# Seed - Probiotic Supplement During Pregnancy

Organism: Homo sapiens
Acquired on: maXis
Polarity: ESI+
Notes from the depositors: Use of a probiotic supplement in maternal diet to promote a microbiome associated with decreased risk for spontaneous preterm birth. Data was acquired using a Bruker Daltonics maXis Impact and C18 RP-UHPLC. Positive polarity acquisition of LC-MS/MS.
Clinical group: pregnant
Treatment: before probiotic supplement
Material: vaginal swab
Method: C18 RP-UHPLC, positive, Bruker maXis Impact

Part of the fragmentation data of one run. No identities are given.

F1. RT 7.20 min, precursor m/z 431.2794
431.279 100
429.319 99
428.772 8
428.272 7
133.084 6
233.070 5
277.097 4

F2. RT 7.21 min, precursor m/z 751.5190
751.518 100
749.504 1

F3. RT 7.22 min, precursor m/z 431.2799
431.280 100
429.317 48
428.270 12
428.770 11
89.059 6
406.251 5
121.099 4
277.092 3

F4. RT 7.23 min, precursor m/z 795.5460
795.544 100
793.532 1

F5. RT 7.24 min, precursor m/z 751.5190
751.518 100

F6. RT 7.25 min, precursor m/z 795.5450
795.545 100

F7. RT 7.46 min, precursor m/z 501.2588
501.258 100
445.193 27
371.125 15
215.042 15
498.322 14
427.185 9
497.812 8
399.189 7
443.335 7
325.204 7
343.130 4
327.136 4
400.191 3
401.205 3
389.130 3
499.306 3
499.362 3
446.198 3
428.184 3
499.276 3
345.135 3
158.981 2

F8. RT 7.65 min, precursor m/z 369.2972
369.297 100
324.324 11
283.262 6
276.480 5

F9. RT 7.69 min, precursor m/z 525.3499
525.350 100
522.595 2
523.327 2

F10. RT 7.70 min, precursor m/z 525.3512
525.350 100
133.083 4
339.289 4
137.097 3
195.100 3
262.928 3

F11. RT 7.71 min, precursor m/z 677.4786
677.482 100
184.073 6
619.435 3
365.133 3

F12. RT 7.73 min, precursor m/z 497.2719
497.272 100
441.213 10
395.200 6
293.130 4
442.217 4
267.164 3
303.187 3
367.136 3
285.176 3
367.213 2
128.949 2
268.169 2
385.144 2

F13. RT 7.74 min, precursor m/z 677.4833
677.482 100
184.071 11

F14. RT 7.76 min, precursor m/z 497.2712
497.268 100
441.201 11
293.135 8

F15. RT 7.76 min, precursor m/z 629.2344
629.234 100
261.109 34
409.127 16
507.199 13
410.124 12
626.328 7
626.003 6
627.004 6
626.673 5

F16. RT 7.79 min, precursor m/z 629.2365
629.237 100
261.109 39
409.123 21
507.200 17
410.131 10
287.088 7
626.328 7
508.204 6
262.108 4

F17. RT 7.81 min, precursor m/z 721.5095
721.509 100

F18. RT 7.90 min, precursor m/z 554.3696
554.371 100
551.636 4
194.935 3
552.633 3

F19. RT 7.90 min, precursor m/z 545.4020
545.401 100
543.404 3
175.132 3

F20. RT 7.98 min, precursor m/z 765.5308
765.534 100

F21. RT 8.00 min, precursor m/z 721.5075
721.508 100
184.071 4

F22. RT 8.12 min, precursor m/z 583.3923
583.392 100

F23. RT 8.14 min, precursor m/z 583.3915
583.391 100
581.346 2

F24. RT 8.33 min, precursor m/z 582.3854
582.387 100
262.994 17
180.986 9
235.003 6
216.991 6
162.979 5

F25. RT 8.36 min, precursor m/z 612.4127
612.413 100
609.341 11
610.337 5
283.262 4
609.837 3

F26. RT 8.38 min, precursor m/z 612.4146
612.414 100
609.339 3
283.267 2
609.849 1
284.262 1

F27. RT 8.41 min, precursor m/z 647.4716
647.473 100
337.107 20
301.206 5
347.190 5

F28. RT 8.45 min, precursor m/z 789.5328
789.537 100
184.071 21
787.435 4

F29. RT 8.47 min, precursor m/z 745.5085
745.511 100
184.073 4

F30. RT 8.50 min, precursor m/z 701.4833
701.481 100
644.010 2

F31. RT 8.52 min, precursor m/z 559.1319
559.131 100
357.076 4

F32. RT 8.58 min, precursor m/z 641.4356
641.436 100
283.268 2
311.299 2

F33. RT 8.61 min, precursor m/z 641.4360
641.435 100
311.291 2
639.391 1
184.887 1
283.257 1
284.258 1

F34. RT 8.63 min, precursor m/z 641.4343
641.435 100
311.292 2
283.263 1
242.843 1
312.301 1
639.414 1
637.525 1
99.080 1
639.384 1

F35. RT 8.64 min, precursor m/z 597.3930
597.389 100
574.895 11
574.393 6

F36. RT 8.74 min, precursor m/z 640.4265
640.428 100
311.296 3
283.271 3
637.498 2

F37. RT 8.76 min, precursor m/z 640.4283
640.428 100
283.262 5

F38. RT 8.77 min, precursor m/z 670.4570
670.457 100
668.509 6
312.300 5

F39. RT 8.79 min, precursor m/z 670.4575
670.456 100
312.296 2
184.888 2

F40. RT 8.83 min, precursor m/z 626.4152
623.034 100
626.417 29
624.037 27
541.011 8
559.024 4
478.999 3
603.415 3
622.038 3
542.015 3

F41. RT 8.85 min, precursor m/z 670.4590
670.459 100
311.301 1

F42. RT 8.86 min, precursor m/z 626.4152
623.035 100
626.417 30
624.037 27
541.014 8
622.034 4
559.020 4
540.002 4
478.995 3
477.999 2

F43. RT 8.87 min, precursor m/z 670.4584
670.458 100
407.208 1
311.296 1
667.436 1
668.587 1
184.889 1

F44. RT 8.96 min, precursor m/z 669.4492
669.448 100
311.295 8
666.740 8
184.889 7
667.755 5
666.651 4
667.082 3

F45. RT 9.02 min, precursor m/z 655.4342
655.435 100
632.428 10
632.937 6

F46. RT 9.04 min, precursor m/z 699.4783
699.478 100
184.074 1
311.299 1
447.297 1

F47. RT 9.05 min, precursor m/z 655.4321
655.430 100
632.433 5
632.934 5

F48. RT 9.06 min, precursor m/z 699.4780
699.479 100
184.073 1

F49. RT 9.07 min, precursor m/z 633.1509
633.152 100
357.070 1
223.063 1
268.994 1
372.102 1
283.047 1
355.071 1
282.051 1
266.998 1
149.044 1

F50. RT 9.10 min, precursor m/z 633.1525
633.151 100
357.073 3
355.064 3

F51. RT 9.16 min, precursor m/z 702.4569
699.475 100
698.971 89
699.978 82
702.456 45
184.073 44
700.478 26
698.471 7
